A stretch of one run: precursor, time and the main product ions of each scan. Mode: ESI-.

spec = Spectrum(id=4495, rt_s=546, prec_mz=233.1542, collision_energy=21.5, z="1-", peaks=[(71.0940, 0.095), (78.0804, 0.017), (83.0487, 0.026), (233.1542, 1.000)])

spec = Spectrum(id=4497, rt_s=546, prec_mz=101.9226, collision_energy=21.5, peaks=[(99.9243, 1.000), (101.9227, 0.562)])

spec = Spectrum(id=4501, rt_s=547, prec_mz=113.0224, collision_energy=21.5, peaks=[(59.0487, 0.010), (68.9942, 1.000)])

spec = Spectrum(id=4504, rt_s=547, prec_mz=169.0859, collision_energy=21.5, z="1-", peaks=[(78.0766, 0.067), (89.0841, 0.063), (97.0641, 0.073), (124.8786, 0.056), (125.0957, 1.000), (169.0857, 0.369)])

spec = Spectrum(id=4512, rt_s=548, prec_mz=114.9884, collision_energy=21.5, peaks=[(68.9942, 0.173), (97.9297, 0.124), (99.9242, 1.000), (114.9884, 0.023)])

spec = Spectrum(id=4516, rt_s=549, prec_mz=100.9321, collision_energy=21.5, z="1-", peaks=[(59.9269, 0.005), (99.1309, 0.006), (100.9321, 1.000)])

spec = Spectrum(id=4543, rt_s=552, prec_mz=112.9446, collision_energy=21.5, peaks=[(68.9942, 1.000)])

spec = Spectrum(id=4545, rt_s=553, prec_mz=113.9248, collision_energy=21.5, peaks=[(68.9942, 0.559), (69.0234, 0.374), (69.0276, 0.097), (69.9975, 0.462), (97.9297, 0.121), (113.9248, 1.000)])

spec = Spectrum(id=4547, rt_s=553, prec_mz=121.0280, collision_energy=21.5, peaks=[(51.4872, 0.025), (66.2541, 0.026), (70.0340, 0.238), (70.0383, 0.081), (121.0280, 1.000)])

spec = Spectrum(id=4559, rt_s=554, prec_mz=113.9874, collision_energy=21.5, peaks=[(68.9942, 1.000), (69.9975, 0.799), (70.9490, 0.155), (97.9299, 0.145), (113.9874, 0.189)])

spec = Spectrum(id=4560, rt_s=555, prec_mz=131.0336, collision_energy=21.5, peaks=[(59.0124, 0.065), (82.8820, 0.066), (85.0643, 0.107), (87.0435, 0.199), (98.9378, 0.082), (99.9243, 0.312), (113.9248, 1.000), (131.0338, 0.173)])

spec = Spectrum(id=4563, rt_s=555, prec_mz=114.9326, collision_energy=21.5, peaks=[(68.9942, 0.240), (69.9978, 0.019), (97.9299, 0.073), (99.9243, 0.725), (114.9326, 1.000)])

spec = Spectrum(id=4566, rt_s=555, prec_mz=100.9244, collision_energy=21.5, peaks=[(71.1816, 0.070), (100.9244, 1.000)])

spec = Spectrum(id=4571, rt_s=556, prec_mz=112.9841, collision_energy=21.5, peaks=[(68.9941, 1.000), (112.9841, 0.105)])

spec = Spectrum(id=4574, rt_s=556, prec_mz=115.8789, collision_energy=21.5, peaks=[(99.9242, 1.000), (115.8775, 0.071)])

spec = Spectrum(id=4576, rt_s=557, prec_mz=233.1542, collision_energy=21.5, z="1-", peaks=[(71.9812, 0.017), (83.0486, 0.023), (201.9393, 0.021), (233.1541, 1.000)])

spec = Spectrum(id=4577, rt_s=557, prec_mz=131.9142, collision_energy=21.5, peaks=[(65.8826, 0.013), (74.0865, 0.010), (99.9241, 0.099), (100.9320, 0.051), (115.9192, 1.000), (125.9075, 0.013)])

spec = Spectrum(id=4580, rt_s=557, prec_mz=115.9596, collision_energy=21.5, peaks=[(99.9242, 1.000)])

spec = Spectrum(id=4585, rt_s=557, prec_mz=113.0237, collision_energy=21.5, peaks=[(68.9942, 1.000), (71.0611, 0.010)])

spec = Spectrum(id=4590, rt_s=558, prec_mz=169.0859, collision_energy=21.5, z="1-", peaks=[(63.4434, 0.072), (67.5928, 0.054), (70.2088, 0.061), (78.6884, 0.055), (81.4459, 0.051), (97.2643, 0.101), (106.0977, 0.059), (119.6172, 0.082), (125.0957, 1.000), (169.0853, 0.371)])

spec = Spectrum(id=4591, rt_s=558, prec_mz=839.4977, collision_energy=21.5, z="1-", peaks=[(159.0383, 0.017), (441.2772, 0.018), (565.5677, 0.022), (779.5109, 0.022), (839.4962, 1.000)])

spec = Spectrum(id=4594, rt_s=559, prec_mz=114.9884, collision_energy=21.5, peaks=[(61.0101, 0.032), (68.9942, 0.349), (71.0485, 0.039), (71.8961, 0.033), (96.1025, 0.033), (97.9298, 0.083), (99.9242, 1.000), (108.9340, 0.028), (114.9886, 0.050)])

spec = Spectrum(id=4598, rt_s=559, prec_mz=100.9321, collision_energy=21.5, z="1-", peaks=[(70.6533, 0.061), (100.9321, 1.000)])

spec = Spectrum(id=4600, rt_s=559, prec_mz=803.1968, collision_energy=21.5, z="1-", peaks=[(91.0204, 0.274), (149.0082, 0.069), (165.0398, 1.000), (223.0277, 0.540), (239.0593, 0.662), (297.0469, 0.039), (582.5462, 0.035), (621.6113, 0.037)])

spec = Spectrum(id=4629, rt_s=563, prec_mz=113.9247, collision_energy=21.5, peaks=[(57.0329, 0.029), (59.0485, 0.030), (68.9942, 1.000), (69.9975, 0.812), (97.9297, 0.075), (113.9248, 0.632)])

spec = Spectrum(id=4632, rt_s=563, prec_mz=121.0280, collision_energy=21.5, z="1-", peaks=[(61.0056, 0.031), (94.0289, 0.030), (108.9684, 0.034), (121.0280, 1.000)])

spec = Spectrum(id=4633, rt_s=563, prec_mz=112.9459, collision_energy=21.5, peaks=[(68.9942, 1.000)])

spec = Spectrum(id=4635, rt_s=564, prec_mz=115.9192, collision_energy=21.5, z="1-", peaks=[(99.9242, 0.103), (115.9192, 1.000)])

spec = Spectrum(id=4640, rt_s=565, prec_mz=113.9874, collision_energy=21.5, peaks=[(57.0328, 0.030), (68.9942, 1.000), (69.9975, 0.812), (71.9605, 0.028), (97.9295, 0.092), (113.9872, 0.179)])

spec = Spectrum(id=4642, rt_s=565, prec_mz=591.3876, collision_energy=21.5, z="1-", peaks=[(68.9941, 0.079), (112.9841, 1.000), (297.8865, 0.048)])

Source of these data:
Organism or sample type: Solanum lycopersicum
Mass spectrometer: Thermo Q Exactive Plus Orbitrap
Method: C30 reversed phase, negative mode
Treatment: control (no waterlogging)
Material: roots
Strain: Moneymaker
Extract: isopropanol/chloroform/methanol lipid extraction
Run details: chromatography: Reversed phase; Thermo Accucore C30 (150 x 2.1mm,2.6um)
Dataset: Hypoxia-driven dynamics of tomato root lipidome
